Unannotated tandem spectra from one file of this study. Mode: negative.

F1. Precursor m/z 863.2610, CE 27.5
peak	m/z (Th)	Int.
1	72.9917	21
2	109.0282	6
3	113.0231	65
4	125.0232	29
5	141.0180	13
6	153.0183	9
7	259.1341	5
8	287.1291	4
9	349.1293	5
10	365.1251	6
11	367.1395	8
12	383.1353	33
13	411.1301	16
14	421.1122	4
15	439.1250	100

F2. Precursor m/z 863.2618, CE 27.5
peak	m/z (Th)	Int.
1	69.0332	7
2	72.9917	27
3	73.0281	4
4	97.0280	12
5	113.0231	26
6	125.0231	68
7	141.0181	11
8	165.0543	5
9	177.0915	4
10	191.1066	4
11	259.1336	8
12	321.1345	6
13	365.1232	5
14	383.1350	100
15	411.1298	8
16	423.1296	21
17	439.1247	43

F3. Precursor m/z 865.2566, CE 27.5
peak	m/z (Th)	Int.
1	72.9916	7
2	108.0204	4
3	109.0281	10
4	111.0435	7
5	125.0231	54
6	137.0232	26
7	139.0390	16
8	149.0233	5
9	164.0101	5
10	165.0182	15
11	167.0341	20
12	177.0181	10
13	177.0547	4
14	179.0339	17
15	219.0658	16
16	221.0459	8
17	231.0659	10
18	261.0774	5
19	273.0769	7
20	305.0669	100
21	317.0668	11
22	441.1189	70

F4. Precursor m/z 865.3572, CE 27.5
peak	m/z (Th)	Int.
1	61.9871	100
2	61.9894	14
3	76.0436	16
4	175.8887	22
5	180.0422	51
6	188.1134	22
7	195.0660	85
8	375.4130	24
9	640.2233	24

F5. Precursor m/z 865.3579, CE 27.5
peak	m/z (Th)	Int.
1	85.0679	18
2	94.1149	15
3	96.9587	33
4	122.0355	16
5	180.0428	41
6	195.0657	100
7	209.1876	16
8	224.8651	14
9	233.8607	15
10	271.9854	17
11	417.2926	20
12	731.3929	18
13	793.0583	28

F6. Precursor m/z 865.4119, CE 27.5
peak	m/z (Th)	Int.
1	80.9638	9
2	397.1847	6
3	415.1941	4
4	433.1604	42
5	441.1734	19
6	477.1502	100
7	829.4283	5

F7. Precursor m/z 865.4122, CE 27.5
peak	m/z (Th)	Int.
1	122.8933	5
2	229.1596	13
3	293.2133	8
4	319.0589	5
5	321.0718	21
6	329.0852	22
7	395.1678	13
8	397.1847	12
9	415.1963	14
10	441.1738	100
11	473.1627	4
12	477.1504	99

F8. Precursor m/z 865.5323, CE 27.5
peak	m/z (Th)	Int.
1	89.0228	5
2	101.0230	4
3	111.0802	5
4	197.1178	31
5	211.1339	5
6	235.0821	9
7	253.0931	14
8	277.2174	100
9	291.1973	20
10	309.2071	46

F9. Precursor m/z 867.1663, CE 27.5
peak	m/z (Th)	Int.
1	96.9587	100

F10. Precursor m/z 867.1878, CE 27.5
peak	m/z (Th)	Int.
1	96.9587	100

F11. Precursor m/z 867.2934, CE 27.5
peak	m/z (Th)	Int.
1	72.9917	91
2	96.9587	19
3	97.0281	5
4	108.0203	17
5	113.0231	5
6	123.0439	13
7	125.0231	8
8	135.0444	4
9	151.0753	10
10	152.0103	52
11	167.0340	79
12	179.0343	5
13	179.0704	21
14	259.0281	6
15	273.1499	5
16	291.1599	22
17	317.1399	4
18	335.1502	32
19	353.1606	35
20	383.1341	9
21	427.0712	47
22	427.1623	100

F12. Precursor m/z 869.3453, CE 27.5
peak	m/z (Th)	Int.
1	72.9917	100
2	303.1237	12
3	365.1245	4
4	421.1143	38
5	425.1458	12

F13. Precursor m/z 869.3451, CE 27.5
peak	m/z (Th)	Int.
1	72.9916	12
2	127.0390	6
3	149.0961	7
4	186.0677	8
5	215.1437	14
6	233.1540	8
7	243.1389	22
8	261.1497	9
9	287.1289	36
10	305.1402	6
11	349.1292	22
12	367.1397	100
13	395.1353	5
14	423.1299	34

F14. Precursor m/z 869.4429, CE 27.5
peak	m/z (Th)	Int.
1	278.9886	4
2	395.1695	9
3	397.1835	19
4	399.2000	14
5	417.2100	24
6	435.1766	14
7	443.1891	100
8	479.1657	72

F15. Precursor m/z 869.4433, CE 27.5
peak	m/z (Th)	Int.
1	61.9869	5
2	80.9638	4
3	122.8928	8
4	145.0283	4
5	156.9507	4
6	211.9332	7
7	433.1587	7
8	435.1748	19
9	453.1891	40
10	479.1664	100
11	833.4637	5

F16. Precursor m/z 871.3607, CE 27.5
peak	m/z (Th)	Int.
1	69.0331	6
2	72.9917	18
3	97.0281	10
4	113.0230	58
5	125.0231	56
6	141.0181	6
7	261.1503	5
8	349.1292	5
9	367.1399	100
10	395.1349	11
11	423.1299	40

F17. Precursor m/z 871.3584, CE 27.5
peak	m/z (Th)	Int.
1	69.0331	5
2	72.9917	16
3	97.0281	8
4	109.0282	11
5	113.0230	49
6	125.0231	53
7	141.0180	6
8	253.0506	9
9	254.0583	24
10	255.0653	6
11	281.0832	4
12	349.1294	5
13	367.1400	100
14	368.1427	5
15	395.1348	14
16	403.1187	35
17	423.1298	37
18	447.1097	8

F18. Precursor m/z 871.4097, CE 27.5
peak	m/z (Th)	Int.
1	73.0280	4
2	139.0752	14
3	331.1916	15
4	349.2022	100
5	391.2130	27

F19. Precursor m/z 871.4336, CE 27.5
peak	m/z (Th)	Int.
1	71.0124	16
2	72.9917	9
3	75.0073	34
4	85.0283	7
5	87.0072	13
6	89.0231	5
7	101.0233	8
8	115.0023	34
9	143.0702	11
10	169.0858	14
11	175.0239	47
12	211.0972	8
13	213.1132	5
14	253.0919	8
15	257.1037	11
16	277.2173	100
17	475.1833	6
18	751.3879	12
19	753.4074	69
20	783.4204	4
21	793.3994	11
22	811.4109	7

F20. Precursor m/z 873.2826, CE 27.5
peak	m/z (Th)	Int.
1	93.0331	16
2	111.0438	7
3	133.0283	18
4	135.0440	34
5	137.0232	9
6	155.0341	5
7	161.0234	96
8	179.0342	39
9	335.0775	100

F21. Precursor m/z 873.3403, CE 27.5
peak	m/z (Th)	Int.
1	69.0331	9
2	71.0124	18
3	71.0488	7
4	72.9917	29
5	85.0280	8
6	89.0230	19
7	97.0281	17
8	101.0230	14
9	113.0231	43
10	115.0388	39
11	119.0337	8
12	125.0231	81
13	141.0182	11
14	177.0912	8
15	209.1540	8
16	253.1443	15
17	259.1338	12
18	271.1554	20
19	383.1351	92
20	411.1300	9
21	433.2081	100
22	439.1250	46

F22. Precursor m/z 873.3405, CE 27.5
peak	m/z (Th)	Int.
1	69.0331	8
2	71.0124	18
3	71.0488	7
4	72.9916	27
5	89.0230	18
6	97.0281	19
7	101.0230	16
8	113.0230	43
9	115.0387	41
10	119.0337	9
11	125.0231	91
12	141.0182	12
13	209.1542	8
14	253.1445	18
15	259.1339	10
16	271.1553	20
17	321.1344	7
18	365.1250	8
19	383.1350	100
20	411.1313	9
21	433.2081	96
22	439.1247	44

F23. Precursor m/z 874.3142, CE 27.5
peak	m/z (Th)	Int.
1	71.0124	16
2	73.0281	10
3	83.0124	9
4	85.0281	12
5	101.0230	43
6	113.0231	8
7	130.0650	27
8	172.0760	5
9	200.0714	9
10	292.1192	55
11	336.1091	100

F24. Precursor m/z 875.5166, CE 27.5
peak	m/z (Th)	Int.
1	191.1432	5
2	219.1385	35
3	247.1343	5
4	249.1494	32
5	325.2538	5
6	405.2647	100

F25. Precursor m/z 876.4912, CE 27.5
peak	m/z (Th)	Int.
1	61.9869	100
2	117.0333	9
3	119.0489	13
4	145.0284	35
5	163.0390	9
6	667.4603	13
7	813.4957	45

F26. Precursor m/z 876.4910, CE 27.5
peak	m/z (Th)	Int.
1	61.9869	100
2	117.0333	6
3	119.0489	10
4	145.0284	26
5	163.0391	8
6	667.4592	11
7	813.4957	37

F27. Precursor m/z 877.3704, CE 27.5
peak	m/z (Th)	Int.
1	269.1921	10
2	323.1370	6
3	325.1563	9
4	341.1436	8
5	343.1598	12
6	351.1368	24
7	369.1401	12
8	371.1622	96
9	375.2176	6
10	387.1498	16
11	389.1681	39
12	413.1743	31
13	415.1516	31
14	431.1845	10
15	433.1562	8
16	641.3526	8
17	659.3625	9
18	687.3612	8
19	705.3694	84
20	706.3740	7
21	747.3801	100
22	748.3802	12

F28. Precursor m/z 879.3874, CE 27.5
peak	m/z (Th)	Int.
1	71.0124	40
2	71.0488	14
3	73.0281	55
4	81.0334	8
5	83.0124	14
6	85.0281	10
7	89.0230	21
8	97.0278	7
9	99.0438	5
10	101.0231	52
11	113.0231	24
12	115.0388	68
13	119.0339	12
14	143.0334	7
15	161.0446	14
16	179.0550	6
17	193.1591	32
18	237.1494	38
19	255.1602	21
20	399.2026	81
21	417.2138	23
22	459.2238	100

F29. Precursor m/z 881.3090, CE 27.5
peak	m/z (Th)	Int.
1	71.0124	4
2	89.0230	6
3	115.0388	9
4	227.0346	36
5	255.0298	54
6	284.0327	60
7	285.0402	17
8	300.0270	6
9	301.0358	7
10	433.0800	4
11	433.2080	22
12	447.0935	100

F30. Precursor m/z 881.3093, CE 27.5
peak	m/z (Th)	Int.
1	151.0029	9
2	178.9979	4
3	243.0284	5
4	255.0298	14
5	271.0251	28
6	300.0276	67
7	301.0354	49
8	447.0936	100
9	477.1027	4

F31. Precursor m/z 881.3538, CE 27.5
peak	m/z (Th)	Int.
1	61.9869	100
2	96.9587	25
3	136.0151	16
4	150.0316	23
5	151.0395	20
6	162.0305	25
7	166.0265	13
8	167.0340	24
9	178.0267	17
10	179.0357	17
11	180.0414	58
12	192.0419	17
13	193.0507	20
14	195.0657	78
15	220.7736	12
16	228.8902	13
17	257.2007	15
18	309.1154	16
19	349.0946	14
20	409.1674	21
21	427.2155	26
22	848.7552	17

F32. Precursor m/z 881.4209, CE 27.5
peak	m/z (Th)	Int.
1	234.9615	19
2	236.9772	18
3	248.9771	20
4	485.1554	100
5	845.4357	11

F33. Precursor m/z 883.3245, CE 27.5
peak	m/z (Th)	Int.
1	96.9587	56
2	227.0345	31
3	229.0500	9
4	255.0298	52
5	256.0370	4
6	257.0451	5
7	284.0327	59
8	285.0404	84
9	431.0984	100

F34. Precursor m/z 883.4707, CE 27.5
peak	m/z (Th)	Int.
1	71.0124	12
2	83.0125	4
3	87.0074	24
4	111.0074	5
5	115.0024	56
6	139.0026	7
7	157.0134	8
8	175.0239	100
9	241.1448	5
10	277.2177	22
11	765.4449	14
12	779.4602	5
13	821.4695	5

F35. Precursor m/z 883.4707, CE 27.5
peak	m/z (Th)	Int.
1	71.0124	12
2	83.0125	4
3	87.0074	24
4	111.0074	5
5	115.0024	56
6	139.0026	7
7	157.0134	8
8	175.0239	100
9	241.1448	5
10	277.2177	22
11	765.4449	14
12	779.4602	5
13	821.4695	5

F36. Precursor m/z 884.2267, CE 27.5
peak	m/z (Th)	Int.
1	151.0022	7
2	243.0295	9
3	255.0296	24
4	271.0249	53
5	300.0276	100
6	301.0338	11
7	609.1457	23
8	755.1830	57
9	756.1901	4

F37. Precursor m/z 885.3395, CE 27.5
peak	m/z (Th)	Int.
1	72.9917	17
2	113.0230	23
3	125.0231	8
4	141.0183	10
5	143.0337	6
6	149.0597	16
7	186.0681	5
8	204.1150	5
9	205.1596	5
10	215.1439	10
11	232.1106	5
12	233.1542	21
13	243.1392	12
14	261.1495	20
15	277.1443	6
16	287.1288	14
17	305.1393	43
18	349.1288	26
19	367.1400	100
20	395.1349	10
21	423.1299	89
22	461.1045	9

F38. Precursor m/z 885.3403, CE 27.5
peak	m/z (Th)	Int.
1	69.0332	11
2	72.9917	74
3	123.0440	11
4	135.0440	33
5	147.0439	14
6	151.0387	12
7	169.0861	11
8	179.0341	26
9	202.0631	13
10	214.0626	11
11	217.1239	10
12	230.0584	11
13	243.1391	11
14	259.1339	29
15	269.1187	12
16	271.1338	15
17	287.1292	49
18	305.1398	22
19	349.1295	85
20	377.1244	14
21	395.1348	86
22	439.1247	100

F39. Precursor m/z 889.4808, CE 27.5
peak	m/z (Th)	Int.
1	71.0124	14
2	78.9576	7
3	85.0280	4
4	89.0228	15
5	96.9586	5
6	101.0232	13
7	113.0232	9
8	119.0337	5
9	125.0230	7
10	152.9946	7
11	161.0447	5
12	171.1017	100
13	235.0821	6
14	255.2328	22
15	277.2177	64
16	379.1241	14
17	397.1353	50
18	415.1452	11
19	481.2604	5
20	483.2678	13
21	569.2461	5

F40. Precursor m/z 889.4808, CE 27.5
peak	m/z (Th)	Int.
1	71.0124	12
2	73.0281	5
3	78.9576	5
4	89.0229	15
5	101.0229	12
6	113.0234	7
7	125.0233	6
8	152.9945	8
9	171.1017	100
10	235.0822	5
11	255.2334	16
12	277.2173	55
13	379.1243	13
14	397.1353	43
15	415.1483	7
16	483.2723	14
17	569.2466	5

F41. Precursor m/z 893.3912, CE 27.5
peak	m/z (Th)	Int.
1	78.9576	100
2	96.9681	15
3	241.0117	23
4	556.2874	9
5	893.3900	54

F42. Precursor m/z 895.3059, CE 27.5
peak	m/z (Th)	Int.
1	71.0122	8
2	72.9917	19
3	113.0230	5
4	125.0234	8
5	149.0594	62
6	166.0265	6
7	177.0548	100
8	177.1278	6
9	178.0582	6
10	193.0493	5
11	239.0566	14
12	245.1170	6
13	289.1447	9
14	305.1396	11
15	307.1563	8
16	308.0998	6
17	351.1449	44
18	379.1589	13
19	447.4678	5
20	451.1431	7
21	465.0279	6
22	895.3083	78

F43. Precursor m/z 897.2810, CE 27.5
peak	m/z (Th)	Int.
1	71.0123	13
2	101.0229	13
3	113.0232	12
4	125.0232	93
5	137.0232	24
6	151.0392	19
7	161.0446	12
8	175.0393	23
9	177.0184	100
10	217.0489	15
11	243.0296	39
12	255.0301	14
13	261.0410	16
14	289.0725	27
15	303.0510	23
16	323.0983	67
17	407.0775	27
18	425.0885	14
19	519.1738	12
20	543.0926	19
21	699.2510	26
22	711.1365	17

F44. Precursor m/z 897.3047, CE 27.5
peak	m/z (Th)	Int.
1	151.0027	8
2	243.0300	6
3	255.0298	19
4	271.0251	42
5	300.0277	84
6	301.0354	34
7	433.2081	12
8	463.0888	100

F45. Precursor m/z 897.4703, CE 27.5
peak	m/z (Th)	Int.
1	71.0124	17
2	89.0229	25
3	101.0230	17
4	113.0231	9
5	119.0336	11
6	193.1590	9
7	435.2237	100

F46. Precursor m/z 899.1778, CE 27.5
peak	m/z (Th)	Int.
1	96.9587	100

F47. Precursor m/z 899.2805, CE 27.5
peak	m/z (Th)	Int.
1	96.9587	100
2	839.2601	6

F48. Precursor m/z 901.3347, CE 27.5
peak	m/z (Th)	Int.
1	125.0231	56
2	126.0264	4
3	149.0231	7
4	151.0026	12
5	153.0183	5
6	178.9978	11
7	259.0612	53
8	260.0647	6
9	269.0457	44
10	270.0491	7
11	287.0562	24
12	288.0591	5
13	449.1090	100
14	450.1125	16
15	451.1154	13

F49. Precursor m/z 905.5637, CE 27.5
peak	m/z (Th)	Int.
1	117.0333	14
2	119.0489	21
3	121.0282	6
4	145.0284	33
5	163.0391	10
6	419.2806	100

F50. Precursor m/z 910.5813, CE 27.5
peak	m/z (Th)	Int.
1	117.0332	19
2	119.0489	23
3	121.0282	7
4	145.0283	49
5	163.0390	11
6	415.2492	100

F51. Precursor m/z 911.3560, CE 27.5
peak	m/z (Th)	Int.
1	71.0124	44
2	71.0488	20
3	73.0280	56
4	81.0331	13
5	83.0124	18
6	85.0280	13
7	89.0230	18
8	97.0281	9
9	99.0436	6
10	101.0230	58
11	113.0231	24
12	115.0387	100
13	119.0337	11
14	161.0445	17
15	175.1480	7
16	179.0557	6
17	193.1590	39
18	237.1493	48
19	255.1601	29
20	399.2024	53
21	417.2131	28
22	459.2238	53

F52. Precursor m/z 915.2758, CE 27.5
peak	m/z (Th)	Int.
1	96.9587	100

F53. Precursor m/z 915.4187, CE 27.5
peak	m/z (Th)	Int.
1	96.9587	18
2	109.0282	5
3	125.0232	50
4	137.0233	30
5	165.0185	16
6	167.0344	4
7	168.9957	7
8	177.0185	45
9	179.0341	6
10	180.9957	16
11	199.0073	4
12	259.0607	5
13	303.0515	6
14	337.0392	100
15	577.3749	8

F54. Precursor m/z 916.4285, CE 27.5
peak	m/z (Th)	Int.
1	74.0233	15
2	87.0549	10
3	97.0395	10
4	99.0550	12
5	128.0341	56
6	143.0451	57
7	160.0065	13
8	165.1022	9
9	175.0171	9
10	179.0457	15
11	200.1395	13
12	210.0878	12
13	254.0788	11
14	272.0891	35
15	281.1986	12
16	304.0611	67
17	306.0767	100
18	338.0483	16
19	368.2305	31
20	577.3726	57
21	611.3604	41
22	916.4268	23

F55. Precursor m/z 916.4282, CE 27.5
peak	m/z (Th)	Int.
1	74.0233	12
2	97.0391	13
3	99.0549	11
4	105.9955	11
5	128.0341	70
6	143.0450	47
7	153.0659	12
8	160.0063	13
9	165.1025	11
10	175.0175	13
11	179.0452	18
12	200.1397	14
13	210.0873	13
14	268.2034	9
15	272.0888	30
16	281.1978	17
17	304.0611	100
18	306.0767	56
19	368.2314	34
20	577.3717	55
21	611.3585	30
22	916.4273	70

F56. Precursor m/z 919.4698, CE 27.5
peak	m/z (Th)	Int.
1	269.1913	6
2	271.2075	4
3	297.1863	9
4	315.1967	5
5	333.2074	9
6	375.2179	100
7	419.2077	8

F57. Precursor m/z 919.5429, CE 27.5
peak	m/z (Th)	Int.
1	83.0488	11
2	93.0331	77
3	111.0438	37
4	137.0232	38
5	155.0339	100

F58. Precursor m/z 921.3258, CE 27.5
peak	m/z (Th)	Int.
1	71.0124	33
2	89.0230	58
3	101.0230	8
4	113.0230	13
5	161.0446	5
6	179.0553	29
7	180.0419	8
8	195.0657	14
9	537.1979	100

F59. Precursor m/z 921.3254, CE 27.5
peak	m/z (Th)	Int.
1	71.0124	31
2	73.0280	5
3	85.0280	20
4	89.0230	18
5	99.0073	13
6	101.0230	26
7	113.0230	25
8	119.0337	7
9	143.0337	6
10	146.0358	8
11	161.0447	22
12	164.0470	8
13	179.0551	5
14	179.0706	11
15	191.0709	6
16	195.0655	5
17	209.0817	7
18	323.0984	100
19	375.1455	5
20	519.1715	17
21	669.2380	8
22	699.2514	23

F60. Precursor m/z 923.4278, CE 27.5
peak	m/z (Th)	Int.
1	71.0124	27
2	73.0280	63
3	83.0124	17
4	89.0230	9
5	101.0230	58
6	113.0231	17
7	119.0337	6
8	131.0337	6
9	143.0339	7
10	149.0444	13
11	161.0444	22
12	221.0662	11
13	237.1488	4
14	269.1913	6
15	271.2068	4
16	297.1860	10
17	315.1971	5
18	333.2072	11
19	375.2179	100
20	419.2077	9
21	459.2236	12

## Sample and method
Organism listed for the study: Ginkgo biloba
Instrument: Q Exactive
Data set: Reference metabolome of Ginkgo biloba, several tissues, redundant spectra removed
